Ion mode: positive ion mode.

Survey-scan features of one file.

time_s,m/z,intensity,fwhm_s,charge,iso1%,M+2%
57,432.180,2.6e1,3,-,-,-
57,120.067,1.3e1,4,-,-,-
57,225.018,1.3e1,5,-,-,-
57,776.120,2.4e1,5,-,-,-
57,559.087,1.6e1,3,-,-,-
58,174.076,3.8e1,2,-,-,-
58,337.089,3.7e1,4,-,-,-
58,455.017,1.8e1,3,-,-,-
58,781.161,1.3e1,3,-,-,-
59,501.030,1.9e1,3,-,-,-
60,264.020,2.9e1,5,-,-,-
60,499.115,2.6e1,2,-,-,-
60,143.038,1.1e1,5,-,-,-
61,384.079,1.6e1,4,-,-,-
61,105.117,6.1e0,9,-,-,-
61,141.961,1.0e1,4,-,-,-
62,836.138,1.0e1,4,-,-,-
62,184.079,1.0e1,4,-,-,-
63,393.983,1.7e1,6,-,-,-
63,285.915,7.2e0,3,-,-,-
63,157.014,3.2e1,18,-,-,-
64,265.024,2.0e1,8,-,-,-
64,334.973,1.7e1,3,-,-,-
64,116.049,6.1e0,4,-,-,-
65,543.139,1.8e1,5,-,-,-
65,146.090,9.1e0,6,-,-,-
65,143.035,8.1e0,3,-,-,-
66,147.078,2.3e1,7,-,-,-
66,115.043,1.9e1,3,-,-,-
66,102.059,9.1e0,7,-,-,-
67,185.008,1.5e1,4,-,-,-
67,394.985,1.2e1,4,-,-,-
67,321.968,3.2e1,6,-,-,-
67,127.039,1.2e1,6,-,-,-
68,396.038,1.9e1,3,-,-,-
68,139.042,1.3e1,4,-,-,-
69,275.993,1.6e1,6,-,-,-
69,129.019,8.8e0,6,-,-,-
70,158.965,1.5e1,3,-,-,-
70,259.972,1.1e1,4,-,-,-
70,126.970,6.1e0,4,-,-,-
70,319.978,4.1e0,4,-,-,-
70,305.019,4.1e0,4,-,-,-
71,143.040,1.1e1,4,-,-,-
71,206.960,5.1e0,4,-,-,-
71,173.972,4.2e0,4,-,-,-
71,175.114,3.0e0,4,-,-,-
71,161.095,1.1e1,5,-,-,-
71,345.989,5.1e0,3,-,-,-
72,184.076,5.1e0,7,-,-,-
72,159.954,4.4e0,4,-,-,-
72,113.965,1.8e1,3,-,-,-
72,130.968,1.8e1,12,-,-,-
72,186.964,5.1e0,5,-,-,-
73,416.999,3.0e0,4,-,-,-
73,130.972,2.0e1,11,-,-,-
74,114.973,1.3e1,6,-,-,-
74,786.808,2.0e0,4,-,-,-
74,157.019,1.6e1,4,-,-,-
74,143.035,1.1e1,7,-,-,-
74,133.055,8.1e0,5,-,-,-
74,126.981,4.1e0,3,-,-,-
75,128.951,1.8e1,5,-,-,-
76,115.043,1.1e1,3,-,-,-
76,393.979,2.8e0,4,-,-,-
77,241.982,1.2e1,4,-,-,-
77,259.980,8.1e0,3,-,-,-
77,145.928,5.1e0,3,-,-,-
78,146.092,2.9e1,4,-,-,-
78,129.021,9.1e0,8,-,-,-
78,148.064,2.8e1,5,-,-,-
78,140.959,4.1e0,4,-,-,-
79,136.063,3.5e1,3,-,-,-
79,112.053,1.3e1,3,-,-,-
79,115.040,1.1e1,7,-,-,-
79,338.998,3.7e0,4,-,-,-
80,128.951,2.3e1,4,-,-,-
80,405.988,9.1e0,4,-,-,-
80,113.966,2.4e1,12,-,-,-
81,222.064,1.1e1,5,-,-,-
81,141.022,1.2e1,4,-,-,-
81,257.946,1.2e1,3,-,-,-
81,419.984,3.0e0,3,-,-,-
81,210.943,3.0e0,5,-,-,-
81,128.028,3.0e0,4,-,-,-
82,127.040,9.1e0,7,-,-,-
82,409.002,5.1e0,2,-,-,-
82,179.076,3.0e0,6,-,-,-
82,274.954,3.0e0,4,-,-,-
82,142.961,6.1e0,6,-,-,-
82,338.093,6.1e0,4,-,-,-
82,118.945,5.1e0,7,-,-,-
83,158.964,3.1e1,7,-,-,-
83,129.016,1.1e1,4,-,-,-
83,290.132,9.1e0,3,-,-,-
85,148.058,1.5e1,4,-,-,-
85,407.993,5.1e0,4,-,-,-
85,368.992,5.1e0,4,-,-,-
85,114.986,3.0e0,7,-,-,-
85,104.055,3.1e1,4,-,-,-
85,145.017,5.1e0,6,-,-,-
85,338.005,4.1e0,4,-,-,-
86,203.060,7.1e0,5,-,-,-
87,189.044,1.2e1,6,-,-,-
87,447.972,1.0e1,2,-,-,-
87,158.006,7.1e0,3,-,-,-
87,152.061,6.1e0,5,-,-,-
88,104.110,1.5e1,11,-,-,-
88,463.978,1.0e1,4,-,-,-
88,142.018,3.0e0,4,-,-,-
89,123.011,2.0e1,4,-,-,-
89,419.961,7.1e0,5,-,-,-
89,435.984,2.1e1,4,-,-,-
89,277.108,4.1e0,4,-,-,-
90,189.128,3.0e1,3,-,-,-
90,874.946,2.5e1,2,-,-,-
90,175.024,3.3e1,4,-,-,-
90,314.977,8.7e0,5,-,-,-
91,348.073,2.5e1,4,-,-,-
91,175.116,1.2e1,4,-,-,-
91,216.024,8.1e0,4,-,-,-
91,229.157,3.4e1,3,-,-,-
91,173.962,8.1e0,3,-,-,-
91,246.956,6.1e0,6,-,-,-
92,346.122,1.6e1,4,-,-,-
92,407.055,6.1e0,3,-,-,-
93,120.068,5.1e0,3,-,-,-
93,247.955,3.0e0,3,-,-,-
93,154.987,3.0e0,5,-,-,-
94,118.937,3.0e0,4,-,-,-
94,202.958,7.1e0,3,-,-,-
95,117.932,6.1e0,5,-,-,-
98,322.091,3.5e1,7,-,-,-
98,213.968,6.1e0,3,-,-,-
98,139.009,1.9e1,5,-,-,-
98,115.039,5.1e0,5,-,-,-
98,120.064,4.1e0,4,-,-,-
99,183.952,3.0e0,4,-,-,-
99,113.968,2.1e1,4,-,-,-
99,323.078,5.1e0,4,-,-,-
99,102.092,4.1e0,5,-,-,-
100,182.079,1.9e1,5,-,-,-
100,143.035,6.1e0,7,-,-,-
100,169.013,5.1e0,3,-,-,-
101,130.969,3.4e1,10,-,-,-
101,166.064,2.7e1,8,-,-,-
101,643.186,2.0e1,4,-,-,-
101,121.067,1.5e1,4,-,-,-
101,183.093,4.1e0,5,-,-,-
102,128.954,3.0e1,13,-,-,-
102,115.977,3.0e0,6,-,-,-
103,127.048,6.2e0,3,-,-,-
104,159.967,5.1e0,7,-,-,-
105,130.052,2.6e1,9,-,-,-
105,643.162,2.2e1,4,-,-,-
105,140.970,6.1e0,2,-,-,-
105,111.006,4.1e0,4,-,-,-
105,308.088,4.1e0,6,-,-,-
106,114.978,1.1e1,4,-,-,-
106,128.032,4.1e0,5,-,-,-
107,113.968,2.6e1,6,-,-,-
107,224.069,3.1e0,4,-,-,-
107,197.926,3.0e0,4,-,-,-
107,118.093,2.0e0,6,-,-,-
108,145.932,1.4e1,4,-,-,-
109,514.131,2.5e1,4,-,-,-
109,313.576,9.1e0,4,-,-,-
109,148.065,5.1e0,5,-,-,-
109,322.589,3.5e1,6,-,-,-
109,149.954,4.1e0,4,-,-,-
109,156.958,4.0e0,4,-,-,-
111,344.000,1.3e1,3,-,-,-
111,111.014,6.1e0,3,-,-,-
111,159.961,6.1e0,6,-,-,-
112,113.969,3.2e1,8,-,-,-
112,205.036,2.5e1,3,-,-,-
112,229.154,3.2e1,7,-,-,-
112,361.003,8.1e0,3,-,-,-
113,538.140,3.0e1,3,-,-,-
113,486.110,6.8e0,3,-,-,-
113,298.571,2.0e1,4,-,-,-
113,213.986,2.0e1,6,-,-,-
113,269.560,5.1e0,6,-,-,-
113,187.120,4.1e0,4,-,-,-
114,102.094,5.1e0,4,-,-,-
114,219.132,1.8e1,5,-,-,-
114,112.958,5.1e0,6,-,-,-
114,227.022,3.0e0,4,-,-,-
115,113.965,2.8e1,18,-,-,-
115,159.023,1.5e1,3,-,-,-
115,113.033,8.1e0,2,-,-,-
115,143.122,7.1e0,3,-,-,-
116,114.957,7.1e0,4,-,-,-
116,417.049,2.0e0,3,-,-,-
118,158.011,9.6e0,5,-,-,-
118,260.167,2.8e1,4,-,-,-
119,121.073,1.1e1,6,-,-,-
120,117.940,1.0e1,4,-,-,-
120,158.005,8.1e0,3,-,-,-
120,112.019,3.0e0,5,-,-,-
120,105.964,2.0e0,4,-,-,-
120,702.145,9.1e0,3,-,-,-
121,145.932,7.1e0,9,-,-,-
121,127.048,6.1e0,3,-,-,-
121,100.509,4.1e0,5,-,-,-
122,138.969,4.1e0,4,-,-,-
123,447.199,1.2e1,4,-,-,-
123,128.029,3.0e0,5,-,-,-
123,112.962,7.1e0,5,-,-,-
124,154.987,5.1e0,5,-,-,-
124,163.987,3.0e0,5,-,-,-
124,435.252,2.0e0,4,-,-,-
125,322.093,7.1e0,4,-,-,-
125,261.059,6.5e0,4,-,-,-
126,700.120,3.0e0,4,-,-,-
127,112.957,9.1e0,4,-,-,-
127,143.960,7.6e0,6,-,-,-
128,130.968,2.9e1,5,-,-,-
128,171.034,1.2e1,4,-,-,-
128,107.959,3.0e0,5,-,-,-
129,128.954,3.5e1,13,-,-,-
130,130.006,6.1e0,3,-,-,-
130,186.960,2.2e1,14,-,-,-
130,203.148,1.5e1,3,-,-,-
131,149.959,8.1e0,5,-,-,-
131,464.078,4.5e0,3,-,-,-
132,158.007,1.6e1,6,-,-,-
132,483.088,3.0e0,4,-,-,-
133,113.963,3.4e1,4,-,-,-
133,120.078,5.1e0,7,-,-,-
134,143.958,1.0e1,4,-,-,-
134,425.154,4.1e0,3,-,-,-
134,303.064,3.0e0,5,-,-,-
135,137.065,7.1e0,4,-,-,-
135,102.015,7.1e0,4,-,-,-
136,183.972,3.0e0,4,-,-,-
136,325.018,2.0e0,3,-,-,-
137,126.962,6.1e0,8,-,-,-
137,130.046,4.1e0,4,-,-,-
138,182.976,1.1e1,4,-,-,-
138,447.221,3.0e0,4,-,-,-
139,171.141,3.2e0,5,-,-,-
139,139.022,3.0e0,3,-,-,-
139,175.057,3.0e0,5,-,-,-
140,111.023,1.6e1,11,-,-,-
140,114.972,1.2e1,7,-,-,-
141,111.018,1.2e1,7,-,-,-
141,275.891,7.1e0,3,-,-,-
141,120.080,6.1e0,4,-,-,-
141,130.968,3.6e1,18,-,-,-
141,128.954,3.6e1,25,-,-,-
141,179.057,1.4e1,3,-,-,-
141,127.031,4.1e0,3,-,-,-
141,132.100,3.0e0,4,-,-,-
142,112.959,1.1e1,5,-,-,-
142,117.935,9.0e0,7,-,-,-
142,169.978,4.1e0,4,-,-,-
143,158.006,1.2e1,8,-,-,-
143,115.963,8.1e0,10,-,-,-
143,143.043,3.0e0,5,-,-,-
144,166.082,6.1e0,4,-,-,-
145,112.016,6.1e0,13,-,-,-
145,459.208,1.1e1,6,-,-,-
145,115.968,8.1e0,6,-,-,-
146,141.959,3.9e1,4,-,-,-
146,323.083,3.0e0,4,-,-,-
146,111.021,1.0e1,4,-,-,-
147,139.046,4.1e0,5,-,-,-
148,389.227,3.0e0,6,-,-,-
148,149.023,3.0e0,5,-,-,-
148,234.083,4.1e0,4,-,-,-
149,102.098,5.1e0,4,-,-,-
149,223.075,4.1e0,3,-,-,-
150,110.018,3.0e0,4,-,-,-
151,112.954,5.1e0,4,-,-,-
151,184.991,3.1e0,4,-,-,-
151,350.000,3.4e1,2,-,-,-
154,103.057,2.4e1,3,-,-,-
154,240.059,2.4e1,5,-,-,-
154,141.961,3.6e1,14,-,-,-
154,129.957,4.1e0,2,-,-,-
155,179.072,1.3e1,2,-,-,-
156,186.956,2.1e1,9,-,-,-
157,116.068,3.0e0,5,-,-,-
157,117.936,5.1e0,6,-,-,-
157,135.950,3.0e0,5,-,-,-
158,102.087,4.1e0,8,-,-,-
158,130.971,3.9e1,7,-,-,-
158,154.991,4.1e0,5,-,-,-
159,137.025,1.1e1,3,-,-,-
159,145.937,8.3e0,3,-,-,-
159,139.039,4.3e0,4,-,-,-
159,187.920,3.0e0,3,-,-,-
160,370.002,3.7e1,4,-,-,-
160,154.999,5.1e0,5,-,-,-
160,195.121,1.6e1,3,-,-,-
161,113.968,3.7e1,6,-,-,-
161,149.962,2.3e0,5,-,-,-
162,182.985,8.0e0,5,-,-,-
163,376.185,4.1e0,3,-,-,-
163,100.511,9.1e0,3,-,-,-
163,111.523,3.0e0,4,-,-,-
164,158.005,1.8e1,9,-,-,-
164,201.128,1.3e1,3,-,-,-
164,169.978,8.5e0,6,-,-,-
164,297.092,5.1e0,6,-,-,-
165,141.963,3.8e1,9,-,-,-
165,331.206,8.1e0,4,-,-,-
165,236.945,7.1e0,5,-,-,-
165,447.173,4.1e0,4,-,-,-
165,120.078,4.1e0,3,-,-,-
166,382.045,8.1e0,4,-,-,-
166,330.995,1.6e1,4,-,-,-
166,117.936,6.0e0,6,-,-,-
166,149.950,4.1e0,4,-,-,-
166,491.220,4.1e0,4,-,-,-
167,112.961,7.8e0,6,-,-,-
167,112.082,4.1e0,4,-,-,-
168,102.093,7.1e0,3,-,-,-
169,128.954,3.2e1,7,-,-,-
169,182.978,7.9e0,5,-,-,-
169,297.082,3.0e0,7,-,-,-
169,117.940,1.0e1,3,-,-,-
170,130.010,9.4e0,4,-,-,-
170,155.001,6.3e0,3,-,-,-
170,389.171,3.0e0,4,-,-,-
171,156.975,9.1e0,5,-,-,-
171,275.021,7.7e0,6,-,-,-
171,129.041,4.1e0,6,-,-,-
172,112.015,8.1e0,3,-,-,-
172,142.969,5.1e0,6,-,-,-
172,139.030,5.1e0,5,-,-,-
172,186.961,2.9e1,4,-,-,-
172,100.016,2.0e0,4,-,-,-
173,111.987,7.2e0,5,-,-,-
173,166.078,4.1e0,4,-,-,-
174,141.964,3.8e1,6,-,-,-
174,143.121,7.1e0,4,-,-,-
174,171.995,5.1e0,6,-,-,-
174,139.982,4.4e0,6,-,-,-
174,100.513,9.1e0,4,-,-,-
175,186.956,2.2e1,6,-,-,-
175,130.049,2.0e0,3,-,-,-
175,145.930,1.2e1,6,-,-,-
175,360.222,1.0e1,5,-,-,-
175,154.997,8.1e0,5,-,-,-
175,470.162,3.0e0,4,-,-,-
176,141.960,3.9e1,12,-,-,-
176,135.102,1.4e1,3,-,-,-
178,114.976,1.4e1,4,-,-,-
178,332.213,1.3e1,4,-,-,-
178,137.982,4.1e0,4,-,-,-
178,144.984,3.0e0,4,-,-,-
178,113.964,3.9e1,9,-,-,-
178,112.024,9.1e0,5,-,-,-
179,156.971,1.0e1,11,-,-,-
179,112.020,1.0e1,6,-,-,-
179,110.023,8.1e0,6,-,-,-
179,159.975,6.8e0,3,-,-,-
179,102.092,6.1e0,5,-,-,-
179,131.975,4.1e0,4,-,-,-
180,128.956,3.3e1,5,-,-,-
180,157.096,4.1e0,4,-,-,-
182,117.940,5.1e0,6,-,-,-
182,130.010,1.0e1,2,-,-,-
183,128.952,3.4e1,7,-,-,-
183,114.977,8.1e0,5,-,-,-
183,154.993,7.7e0,5,-,-,-
184,186.962,2.4e1,5,-,-,-
184,186.958,2.5e1,9,-,-,-
184,198.002,1.3e1,3,-,-,-
185,158.008,1.7e1,4,-,-,-
185,450.148,9.1e0,4,-,-,-
185,231.175,3.6e1,3,-,-,-
185,110.021,1.1e1,6,-,-,-
185,117.970,5.1e0,4,-,-,-
186,114.973,1.1e1,3,-,-,-
186,446.254,3.0e0,6,-,-,-
186,140.959,5.1e0,4,-,-,-
187,113.023,4.1e0,3,-,-,-
188,117.940,5.1e0,7,-,-,-
188,143.965,5.1e0,6,-,-,-
188,501.146,3.0e0,3,-,-,-
188,128.954,3.7e1,9,-,-,-
188,111.983,9.9e0,5,-,-,-
189,534.248,2.0e0,4,-,-,-
190,112.958,9.1e0,7,-,-,-
190,177.046,3.0e0,4,-,-,-
192,146.065,2.8e1,3,-,-,-
192,321.162,2.5e1,3,-,-,-
192,100.514,5.1e0,5,-,-,-
192,143.958,4.1e0,5,-,-,-
193,323.131,4.1e0,4,-,-,-
193,144.075,3.0e0,4,-,-,-
194,155.004,1.1e1,3,-,-,-
194,111.520,3.0e0,6,-,-,-
194,127.040,4.1e0,5,-,-,-
194,727.189,3.0e0,3,-,-,-
194,182.093,2.0e0,5,-,-,-
195,111.988,1.0e1,7,-,-,-
